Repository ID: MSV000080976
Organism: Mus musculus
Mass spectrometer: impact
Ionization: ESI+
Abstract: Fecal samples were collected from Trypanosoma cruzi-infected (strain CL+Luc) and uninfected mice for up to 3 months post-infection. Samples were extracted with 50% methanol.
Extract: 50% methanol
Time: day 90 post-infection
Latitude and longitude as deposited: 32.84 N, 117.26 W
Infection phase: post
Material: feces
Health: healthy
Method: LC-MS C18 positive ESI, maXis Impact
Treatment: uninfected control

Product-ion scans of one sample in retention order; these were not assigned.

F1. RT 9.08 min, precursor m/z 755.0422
115.080 29
117.060 27
117.095 93
157.128 60
175.137 100
186.127 26
233.178 42
389.218 28
389.253 38
447.262 35
447.294 37
505.302 32
563.378 26
621.387 31
752.164 62
752.495 77
752.829 39
753.159 29

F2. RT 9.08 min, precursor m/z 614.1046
89.064 57
99.085 59
117.095 100
133.091 63
157.127 59
175.137 98
177.119 44
233.179 49
331.211 56
349.184 42
355.072 78
356.073 51
389.253 83
447.291 100
505.330 81
563.379 62
581.351 40
611.392 94

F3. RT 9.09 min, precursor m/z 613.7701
87.050 41
89.065 42
99.084 32
117.096 100
133.089 55
157.127 37
175.137 66
177.117 34
285.012 56
349.189 54
355.072 95
389.252 97
447.293 89
505.336 70
563.375 61
610.395 34
611.391 67
611.894 40

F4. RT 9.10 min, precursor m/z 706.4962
87.049 28
89.065 38
99.084 41
115.081 41
117.096 100
133.090 96
144.078 27
157.127 57
175.137 69
177.116 50
184.078 36
188.107 24
233.180 25
393.213 24
521.334 31
649.104 22
651.429 24
670.457 23

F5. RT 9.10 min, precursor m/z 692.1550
87.049 26
99.084 29
115.079 50
117.096 100
133.090 78
157.109 23
157.126 47
175.137 97
177.116 50
233.177 51
389.254 32
391.231 25
447.293 47
505.334 38
563.381 36
565.359 22
595.363 22
689.117 24

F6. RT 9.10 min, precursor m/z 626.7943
117.095 17
223.067 60
224.067 12
225.046 27
281.054 11
285.013 44
299.065 54
300.067 13
355.072 100
356.073 32
357.070 12
359.030 26
371.103 24
389.255 11
429.091 12
505.339 10
624.739 19
625.072 19

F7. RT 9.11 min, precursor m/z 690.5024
87.048 22
89.065 35
99.086 50
115.080 35
117.095 100
133.091 56
144.082 20
157.127 31
175.137 83
177.117 42
233.179 45
389.249 27
393.211 24
447.287 28
505.335 23
521.333 20
688.118 24
688.784 31

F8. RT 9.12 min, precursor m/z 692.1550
87.049 28
89.065 40
99.085 43
115.080 44
117.096 100
133.090 52
157.125 43
175.136 57
177.115 33
233.179 34
389.254 30
447.292 37
505.335 30
563.373 22
621.422 21
623.403 24
637.417 22
667.435 24

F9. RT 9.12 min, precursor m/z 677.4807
87.049 43
89.065 39
99.085 55
115.081 46
117.096 100
133.090 90
144.082 28
157.126 50
175.137 96
177.116 39
233.179 50
419.258 26
447.288 42
449.275 29
505.327 32
565.356 26
653.410 33
674.445 34

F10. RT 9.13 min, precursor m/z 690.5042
87.050 25
89.065 48
99.085 26
115.080 45
117.096 100
133.090 84
157.127 58
166.094 26
175.137 73
177.115 42
233.177 43
389.250 38
447.289 27
505.329 37
535.332 25
688.112 42
688.450 43
688.785 43

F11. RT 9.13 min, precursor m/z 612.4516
99.085 35
117.095 76
133.091 32
175.137 42
177.117 24
233.181 24
313.202 30
349.189 60
355.070 31
389.253 61
447.295 69
476.302 32
505.334 76
563.373 53
581.356 32
610.064 100
610.401 93
610.735 62

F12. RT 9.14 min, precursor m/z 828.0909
115.081 25
117.095 100
157.127 26
175.137 77
205.111 23
233.179 31
389.255 30
419.227 29
447.294 31
505.338 19
563.375 25
593.352 23
621.422 20
651.393 20
709.448 19
767.480 21
771.837 26
825.524 29

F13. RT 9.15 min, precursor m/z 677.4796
87.049 54
89.065 54
99.085 49
115.080 41
117.095 100
133.090 77
157.127 34
175.136 73
177.115 50
233.177 40
389.248 27
405.248 23
447.291 23
463.288 29
521.330 33
535.345 31
579.371 26
637.410 24

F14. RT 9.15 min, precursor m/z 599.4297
87.049 27
115.080 28
117.095 94
133.091 29
157.125 27
175.137 47
305.162 29
313.201 34
389.250 62
396.245 36
421.240 28
447.293 100
479.283 31
483.308 27
505.335 71
563.379 43
595.371 49
596.386 26

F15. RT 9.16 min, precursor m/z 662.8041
87.050 30
89.066 46
99.085 31
115.080 68
117.096 97
133.090 81
157.127 38
166.095 29
175.136 100
177.116 55
233.177 38
389.254 39
521.328 31
593.391 30
609.381 33
659.430 37
659.766 35
660.445 27

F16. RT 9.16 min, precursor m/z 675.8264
87.049 27
89.065 33
99.086 50
115.080 41
117.096 100
133.090 80
157.128 34
175.138 82
177.115 56
233.179 29
389.249 38
419.263 29
447.292 41
505.334 33
563.370 30
673.442 27
673.758 26
674.112 31

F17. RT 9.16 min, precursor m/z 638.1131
87.050 92
99.086 47
115.080 36
117.095 96
157.128 29
175.138 86
233.178 30
313.202 37
389.249 37
421.204 33
447.291 63
505.337 39
563.382 26
621.413 33
634.750 45
635.086 100
635.146 29
635.414 47

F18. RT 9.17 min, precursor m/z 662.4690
87.048 41
89.066 57
99.084 35
115.080 40
117.095 100
133.089 73
157.126 36
175.136 77
177.118 42
233.177 30
389.253 31
391.232 36
447.287 32
593.386 27
609.379 26
623.401 27
639.392 30
659.428 35

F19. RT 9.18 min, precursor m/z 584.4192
115.080 37
117.096 55
133.091 41
175.136 62
186.128 36
233.178 31
301.157 100
313.200 67
389.251 86
403.250 32
435.254 35
447.296 82
461.283 43
493.301 32
505.335 73
551.340 41
563.374 46
582.372 39

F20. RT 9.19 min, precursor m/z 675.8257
87.049 36
99.085 37
117.095 100
133.090 56
157.127 73
166.095 39
175.137 73
177.116 36
233.178 34
389.252 46
447.292 51
505.335 48
563.379 56
597.347 42
621.420 36
673.435 48
673.779 82
674.105 46

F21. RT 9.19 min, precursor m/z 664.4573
89.065 56
99.086 44
115.080 47
117.095 100
133.090 82
157.127 41
175.137 78
177.117 37
371.239 31
389.251 59
419.264 41
433.268 34
447.292 63
491.301 43
505.335 57
549.356 31
563.375 47
607.395 33

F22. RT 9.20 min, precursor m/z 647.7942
89.065 49
99.086 36
115.080 35
117.096 100
133.090 58
157.126 31
175.137 57
177.115 24
233.178 37
389.252 30
447.294 33
477.303 21
505.336 29
521.334 21
609.382 22
623.402 22
644.754 32
645.092 26

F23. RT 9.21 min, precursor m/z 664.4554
89.064 34
99.086 46
115.080 47
117.096 100
133.090 74
157.126 48
175.137 58
177.117 34
233.178 36
313.204 42
331.212 34
389.254 69
433.270 37
447.292 72
491.317 36
505.337 51
563.375 43
611.358 34

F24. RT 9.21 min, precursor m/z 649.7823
87.049 32
89.065 33
99.085 60
115.080 46
117.096 100
133.091 88
157.126 55
175.137 80
313.203 31
389.253 46
447.292 63
505.337 54
549.362 33
563.374 37
621.418 36
646.741 35
647.071 35
647.420 33

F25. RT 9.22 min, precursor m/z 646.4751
89.065 33
99.085 58
115.080 46
117.095 100
133.090 64
157.127 47
175.137 96
177.114 42
233.178 51
389.253 51
447.295 57
451.249 32
491.322 33
505.332 53
563.379 48
643.411 50
644.411 33
644.756 44

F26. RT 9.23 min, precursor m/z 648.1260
87.048 34
89.065 35
99.084 39
115.080 48
117.096 100
133.090 56
175.136 57
177.116 35
233.178 32
389.253 55
393.212 48
433.277 28
447.295 50
505.333 52
563.377 48
567.339 29
621.420 32
625.381 38

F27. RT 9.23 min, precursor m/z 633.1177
87.048 38
89.065 29
99.086 32
115.080 28
117.096 100
133.090 57
157.126 40
175.136 75
177.117 30
233.177 47
389.250 42
447.293 54
463.288 33
505.333 37
563.377 29
621.419 27
630.076 39
630.419 38

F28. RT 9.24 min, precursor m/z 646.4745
99.085 44
117.095 100
133.090 81
157.127 37
175.137 69
177.118 36
233.176 33
313.204 36
389.252 65
447.292 74
505.335 67
563.378 63
567.333 36
621.419 39
643.413 40
644.082 38
644.420 46
644.759 33

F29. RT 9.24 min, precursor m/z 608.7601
87.048 37
117.095 69
157.125 44
175.135 90
233.176 66
313.204 45
331.213 44
333.154 34
389.254 100
391.204 42
410.244 32
447.295 88
505.339 71
563.382 43
565.326 43
605.404 71
605.737 86
606.071 66

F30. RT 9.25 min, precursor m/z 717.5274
87.050 31
99.084 28
108.091 19
115.080 45
117.095 100
133.090 23
157.127 46
175.137 77
233.178 42
389.252 53
447.294 63
505.337 47
563.376 40
621.420 32
679.461 20
713.807 51
714.134 33
714.472 20
